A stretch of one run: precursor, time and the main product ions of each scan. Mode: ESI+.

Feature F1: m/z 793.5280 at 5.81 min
strong (>30%): 793.5297
medium (5-30%): 693.4780 694.4838
weak (<5%): 115.0755 117.0897 163.1213 174.1070 184.0679 227.0822 227.1334 250.0978 275.0652 292.2039 297.1880 307.2208 315.2444 387.2314 421.3414 499.3819 543.3680 630.3666 693.5438 695.4725 736.6023 758.4235 777.4765 789.3746 789.4692 789.5748 790.4818 790.5234 790.5630 790.6102 790.9908 791.4370 791.5495

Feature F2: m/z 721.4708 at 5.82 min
strong (>30%): 721.4737
medium (5-30%): 385.1811 644.4885
weak (<5%): 133.0847 153.0549 184.0724 209.1275 209.1510 219.0677 233.1185 264.1604 276.2040 312.1375 315.1304 337.2093 338.2065 355.0633 383.1739 401.2601 434.1882 521.3089 583.4542 627.4511 645.5172 646.4971 661.3779 661.4562 669.4387 681.5907 701.4058 702.4180 707.4398 717.4165 718.3069 719.3584 719.4600

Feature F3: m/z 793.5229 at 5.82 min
strong (>30%): 693.4795 793.5320
medium (5-30%): 694.4817
weak (<5%): 87.0433 92.0546 117.0890 127.1120 153.0942 175.1314 221.1584 238.1607 251.0764 271.0433 331.2643 381.1979 387.1349 484.2863 497.3713 539.3626 561.3557 622.3738 631.2841 662.4146 676.4676 695.4648 729.4018 736.4291 737.4078 753.3591 758.3835 772.8890 777.4143 789.5718 790.4139 791.3077 791.4542

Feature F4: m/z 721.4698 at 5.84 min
strong (>30%): 721.4703
medium (5-30%): 133.0835 184.0768 385.1776 386.1818 644.4960 645.4935 719.3941
weak (<5%): 89.0574 137.0540 170.1144 177.1068 291.1877 339.1734 341.2005 389.1528 415.1977 437.2580 474.3009 531.3071 591.3730 599.9643 609.3433 621.4113 631.4120 634.4747 638.3746 647.5526 661.3679 661.4472 661.9359 663.3550 677.4243 681.4047 706.4175 718.5149

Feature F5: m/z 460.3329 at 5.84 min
strong (>30%): 117.0914 379.1600 397.1700 415.1826 433.1908 451.2035 456.2057
medium (5-30%): 89.0561 113.0971 115.0774 160.1048 175.1311 189.1619 204.1456 213.1246 214.1314 220.1856 224.9828 233.1720 237.1691 258.9937 287.1963 291.2114 315.2222 398.1754 414.3399 416.1864 420.1967 423.3379 434.1926 441.3340 457.2235 457.2962 458.2899 458.3313 458.3659

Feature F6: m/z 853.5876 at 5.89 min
strong (>30%): 853.5872
weak (<5%): 130.0957 143.0890 175.1334 182.1506 183.1199 184.0768 189.1253 227.1339 234.1903 253.1854 274.2407 295.2197 316.1065 389.2484 432.2099 457.3476 481.3682 487.2199 495.1284 503.3153 511.2651 513.3045 533.3538 560.3212 619.2968 661.4333 681.7978 807.9963 845.9724 849.5014 849.6277 850.4782 850.6233 851.5281 851.5747

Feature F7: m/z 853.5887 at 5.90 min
strong (>30%): 853.5872
weak (<5%): 113.9645 117.0921 163.1133 175.1294 184.0727 227.1295 269.1842 446.2486 515.3445 648.5995 808.0340 849.6341 850.6483 851.2553 851.3860 851.4650 851.5101 851.5623 851.6296

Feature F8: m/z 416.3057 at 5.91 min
strong (>30%): 117.0912 175.1322
medium (5-30%): 87.0410 89.0581 95.0839 99.0780 101.0931 108.0842 111.0789 113.0919 115.0768 118.0924 119.0871 137.1314 147.0835 163.1018 166.1266 178.0563 183.0298 183.0753 187.0072 194.0743 195.1215 201.0180 233.1755 237.2280 253.2007 273.1415 277.6947 291.2130 307.7440 367.2749 379.3158 384.2060 414.3659 416.3001

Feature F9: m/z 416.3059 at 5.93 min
strong (>30%): 108.0849 117.0903 137.1054 175.1327 233.1721
medium (5-30%): 83.0828 87.0426 99.0781 99.1162 115.0760 125.0585 145.0523 146.1077 148.1048 166.1247 173.1224 175.1008 176.1440 177.1122 183.0929 189.1251 195.1545 203.1857 205.1233 222.9838 240.9834 251.1781 273.2581 291.2188 301.1886 314.1779 347.1812 367.2843 399.3174 413.3438 414.3369

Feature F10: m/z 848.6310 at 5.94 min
strong (>30%): 848.6310
medium (5-30%): 117.0926 173.1065 175.1326 176.1395 184.0743 233.1724 353.2159 407.2975 465.3363 503.1249 509.3390 640.4402 831.5847
weak (<5%): 86.1040 116.0798 135.1151 163.0796 175.1556 227.1350 245.1861 310.1898 311.2054 313.1725 363.1635 381.1900 437.2701 483.3487 506.3808 509.2810 520.3545 562.2125 574.3456 679.3091 845.4736 846.5900

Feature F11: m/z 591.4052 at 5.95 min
strong (>30%): 591.4082
medium (5-30%): 89.0578 155.0971 229.1664 589.4263
weak (<5%): 86.1029 111.0613 123.1108 131.0691 137.1308 141.1012 165.1210 175.1184 195.1211 199.1104 221.1296 225.1279 228.1337 230.1600 254.1462 254.2088 259.1163 292.0975 295.2152 297.0857 317.1233 395.6827 399.2127 401.3098 425.3282 462.6930 473.2336 572.4636 582.2815 582.8829 588.3618

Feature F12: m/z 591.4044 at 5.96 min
strong (>30%): 591.4060
medium (5-30%): 89.0584 177.1117
weak (<5%): 111.0763 117.0893 133.0829 141.1643 143.0836 188.1149 219.1406 227.1093 227.1302 249.1747 254.1440 267.1483 367.2524 371.2355 373.2349 383.2111 391.2973 427.7489 430.3551 461.2656 483.2947 494.3039 571.3931 572.3895 582.3817 588.3867 588.4171 588.4618 588.9139 589.3054 589.3518 589.4306

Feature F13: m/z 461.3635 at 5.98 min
strong (>30%): 459.3297
medium (5-30%): 89.0580 133.0848 153.0918 415.3574 416.3565 433.1962 461.3610
weak (<5%): 397.1724 415.1842

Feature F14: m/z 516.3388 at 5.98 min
strong (>30%): 133.0854 431.1562 449.1604 454.1697 472.1798
medium (5-30%): 85.0985 125.0970 141.1648 166.0892 167.0157 177.1062 184.0706 189.1157 201.1627 221.1370 243.1675 245.1329 258.9936 351.0708 373.2100 382.0963 393.1144 395.1319 409.1095 411.1216 413.1425 417.2375 417.7340 436.1537 446.2736 455.1764 475.2144 477.1852 479.3427 513.3182 514.3616

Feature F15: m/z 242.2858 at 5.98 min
strong (>30%): 242.2842
medium (5-30%): 85.1017 105.0701 163.1100 183.9619 205.1222 206.9366 207.1443 209.1107
weak (<5%): 111.0792 124.1198 138.1280 159.1135 223.1044

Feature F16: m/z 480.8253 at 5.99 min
strong (>30%): 85.0981 89.0605 127.0743 133.0835 141.1625 144.0794 177.1105 373.2154 402.2335 402.7339 415.3465 450.1735 455.1757 461.3644 473.1817 480.8312
medium (5-30%): 87.0424 99.1135 124.0795 141.1284 188.1031 199.1230 221.1513 239.1507 244.9527 276.1538 283.1718 308.0128 391.7383 396.1374 431.1541 432.1581 433.1530 437.1732 456.1620 462.3629

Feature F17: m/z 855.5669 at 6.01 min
strong (>30%): 855.5673
medium (5-30%): 851.6053 853.5841
weak (<5%): 98.1111 133.0849 175.0939 177.1127 178.1162 265.1594 275.1521 297.2098 313.2854 337.1999 415.2303 705.4289 834.5875 851.4937 852.4739 852.5709 852.6145 853.4203 853.4814

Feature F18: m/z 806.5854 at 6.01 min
strong (>30%): 806.5842
medium (5-30%): 85.0996 89.0585 133.0848 177.1149 789.5670
weak (<5%): 87.0377 103.0803 117.0912 131.0689 134.0938 141.1662 142.1636 160.1096 175.0977 183.1020 184.0703 222.0461 235.1395 313.2771 325.2765 338.2551 349.1626 382.2414 411.2176 509.3248 515.3517 523.2360 573.3507 591.3592 592.3604 789.5151 790.5588 803.4534 803.5012 804.4915

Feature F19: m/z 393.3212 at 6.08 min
strong (>30%): 85.0993 89.0575 141.1641 195.1226 253.1679
medium (5-30%): 86.1015 97.0999 99.1152 103.0744 107.0690 131.1045 133.0852 142.1684 151.0974 177.1126 195.0882 199.2054 235.1537 254.1688 335.1651 353.1738 359.1855 391.2258 393.3253
weak (<5%): 111.1170 181.1986 256.1588 280.1408 309.1734 333.1617

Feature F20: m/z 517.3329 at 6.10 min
strong (>30%): 517.3381
medium (5-30%): 184.0766 245.1392 247.1705 375.2176 413.1485 431.1559 432.1620 436.1584 449.1669 454.1661 455.1839 459.3262 472.1800 477.1929 481.3596 482.3653 499.3601 515.3101 515.3502
weak (<5%): 81.0690 122.1032 175.1602 255.1745 275.1755 290.1400 311.2574 329.2417 373.1589 395.1348 411.1228 453.1817 455.3074 456.1783 514.6689 515.4114

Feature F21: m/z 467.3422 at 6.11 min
strong (>30%): 99.0783 117.0902 137.1053 161.1191 175.1375 227.2003 453.3345 465.3211
medium (5-30%): 83.0844 87.0249 87.0435 101.0972 108.0871 115.0739 123.1189 130.1042 139.9920 141.0975 146.1132 169.0408 189.1120 215.1519 217.2008 225.1375 253.1980 271.2026 323.2815 369.3028 403.2718 407.2974 410.3401 430.3295 449.2554 452.3269 464.2998 465.2153

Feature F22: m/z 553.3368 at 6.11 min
strong (>30%): 553.3317
medium (5-30%): 133.0811 211.0939 227.2003 365.2269 536.3397 550.3808 551.3253 551.3622
weak (<5%): 91.0734 102.0686 133.9685 153.0894 171.0992 188.0751 193.1240 223.1405 235.1191 243.1341 255.1441 263.1906 273.1685 278.1924 278.7279 291.2036 309.1854 337.2162 344.2541 393.2236 409.2229 410.2101 493.3056 513.2623 539.3269 550.1841 551.2839

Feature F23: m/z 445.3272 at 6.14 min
strong (>30%): 443.2975
medium (5-30%): 108.0839 117.0902 137.1060 175.1321 233.1748 347.3139 369.2967 427.3134 443.3558
weak (<5%): 101.0954 118.0934 146.1112 425.3052

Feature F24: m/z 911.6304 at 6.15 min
strong (>30%): 911.6319
weak (<5%): 99.0807 158.1271 175.1340 369.1668 371.2440 443.1726 509.2432 613.2647 614.2632 635.4197 717.3465 895.7593 907.5143 907.5580 907.6689 908.5782 908.6759 909.4406 909.5135 909.5764 909.6903

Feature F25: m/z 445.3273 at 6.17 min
strong (>30%): 108.0844 117.0888 137.1053 175.1322 233.1777 443.3002
medium (5-30%): 87.0425 99.0797 115.0739 118.0918 146.1127 151.1091 166.1252 173.1314 176.1369 177.1601 183.0813 188.1549 204.1536 221.1603 234.1836 241.1717 251.1847 282.2090 297.2207 309.2305 369.3036 409.3098 425.3495 426.3272 427.3250 427.3546 428.3491 442.0842 443.3523 445.3249

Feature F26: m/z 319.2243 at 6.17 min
strong (>30%): 319.2262
medium (5-30%): 263.1421 317.2046
weak (<5%): 91.0544 119.0854 134.9939 135.1190 145.0395 148.1287 161.0000 161.0601 165.0748 169.9787 173.1256 175.0767 185.1300 186.9756 187.1407 189.0540 196.8374 238.0588 246.9741 262.1010 269.1269 271.1646 273.0375 273.0923 276.1657 285.1555 286.1475 289.1140 296.6984 300.1624 305.1363 307.1848 317.3139

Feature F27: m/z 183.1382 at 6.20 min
strong (>30%): 141.9577 159.9695 183.1358
medium (5-30%): 109.0655 113.0579 113.0740 125.0543 127.0746 130.9684 131.9793 132.9489
weak (<5%): 160.9689

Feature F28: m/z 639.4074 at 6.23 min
strong (>30%): 639.4075
weak (<5%): 89.0578 99.1130 117.0867 135.1216 143.0827 149.1312 160.0954 175.1293 184.0766 227.1334 243.1150 271.1482 279.2310 280.2292 297.2372 300.2882 319.2249 325.2818 331.1839 333.2051 357.2321 381.2543 397.3522 401.2150 415.3714 435.3295 461.3516 489.6852 553.3052 554.3098 621.4103 623.4180 633.2812 636.4275 637.3984

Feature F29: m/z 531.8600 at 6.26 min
strong (>30%): 89.0604 121.0639 133.0838 291.2341 529.3869 531.8554
medium (5-30%): 81.0298 85.0954 135.0775 141.1669 155.1038 175.1323 177.1129 188.1019 209.1098 215.9705 219.1786 221.1394 223.0950 232.1328 243.1535 335.2522 365.1584 367.1291 395.7269 403.2310 406.2366 424.2452 435.3659 457.3542 495.3034 495.3450 506.2743 523.3453 525.2935 529.3150

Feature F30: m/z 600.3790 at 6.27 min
strong (>30%): 600.3770
medium (5-30%): 89.0576 133.0841 177.1092 589.3821 597.3005 597.3514 597.8917 598.2928 598.4011
weak (<5%): 117.0863 188.1039 232.1313 233.0663 249.0388 257.2427 276.1579 283.2203 316.2296 333.1837 421.3446 422.3565 425.3529 513.2879 517.3448 523.4207 524.4130 583.4351 589.8942 590.3865

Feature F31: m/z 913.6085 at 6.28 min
strong (>30%): 913.6104
medium (5-30%): 909.6210 910.6172 911.6281
weak (<5%): 85.0997 89.0598 131.0688 133.0842 227.0173 297.1856 369.2938 370.3012 401.2330 419.2415 465.2177 515.2582 559.2947 577.3564 597.2941

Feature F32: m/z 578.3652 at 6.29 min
strong (>30%): 578.3641
medium (5-30%): 89.0583 133.0859 177.1118 501.3770 567.3741 567.8767 575.3548 575.8843 576.3798
weak (<5%): 111.1148 144.0708 166.0920 175.0996 188.1067 199.1231 221.1398 232.1395 233.0713 249.1819 254.1414 276.1569 294.2101 316.2239 377.2095 383.7116 411.2560 479.3859 483.2712 496.4600 501.4541 502.3752

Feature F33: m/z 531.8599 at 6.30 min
strong (>30%): 89.0579 133.0844 177.1119 210.1157 523.3453 523.8491
medium (5-30%): 117.0922 144.0777 155.0977 166.0910 188.1050 213.2194 221.1381 232.1284 250.1876 254.1432 257.2414 265.1640 276.1645 316.2252 316.7241 333.1918 377.2135 439.2570 473.3411 506.2875 506.7852 521.3685 529.3766

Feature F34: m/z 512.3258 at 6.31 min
strong (>30%): 512.3247
medium (5-30%): 89.0580 133.0850 177.1122 232.1289 417.2358 501.3325 509.3152 509.8213
weak (<5%): 85.0996 99.1166 141.1649 144.0747 155.0981 166.0907 169.1931 188.1028 199.1253 210.1147 221.1343 254.1430 257.2442 276.1541 316.2264 333.1948 417.7431 435.3669 495.3869 501.8363 502.3298 510.3402 510.8226

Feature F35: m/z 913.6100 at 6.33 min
strong (>30%): 913.6099
medium (5-30%): 909.6301
weak (<5%): 89.0589 133.0835 177.1112 910.6184 911.6221

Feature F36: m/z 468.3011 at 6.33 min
strong (>30%): 468.2978
medium (5-30%): 89.0585 133.0858 177.1128 465.2893 465.7916 466.2966
weak (<5%): 85.0984 87.0419 102.0671 111.0722 113.1358 134.0898 144.0744 146.0948 155.0997 166.0909 169.1966 188.1030 199.1264 210.1175 221.1374 232.1260 233.0701 254.1428 257.2470 294.2089 301.2732 334.1904 373.2108 373.7091 391.3411 451.3617 457.2998 457.8049 466.8009

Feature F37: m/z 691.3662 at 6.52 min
strong (>30%): 691.3694
medium (5-30%): 571.4160 611.4701
weak (<5%): 87.0422 89.0579 133.0873 161.0925 177.1095 184.0746 189.1218 225.1259 234.1430 251.1548 283.1199 301.2175 344.1929 353.1964 355.2521 394.2977 418.2472 419.1833 442.3194 468.2661 495.3511 572.4283 589.4265 590.4239 591.4300 612.4679 635.3463 661.4072 665.3873 688.3999 688.4570 689.4132 689.5181

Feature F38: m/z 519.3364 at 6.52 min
strong (>30%): 517.3707 519.3323
medium (5-30%): 85.1005 141.1656 516.3289 516.8447
weak (<5%): 89.0573 117.0890 133.0847 175.0965 177.1118 351.2082

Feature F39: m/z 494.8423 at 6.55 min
strong (>30%): 85.0921 89.0574 115.0732 117.0913 133.0855 133.1015 141.1681 157.1024 161.1343 175.1200 184.0959 233.0692 335.3032 346.2084 365.2938 430.3324 455.2386 456.9067 469.2593 480.8060 485.7798 492.3234 492.3665 493.3197

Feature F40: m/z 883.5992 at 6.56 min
strong (>30%): 883.5988
weak (<5%): 85.0992 117.0890 133.0853 507.3117 582.3402 879.6314 880.6483 881.5457 881.6274
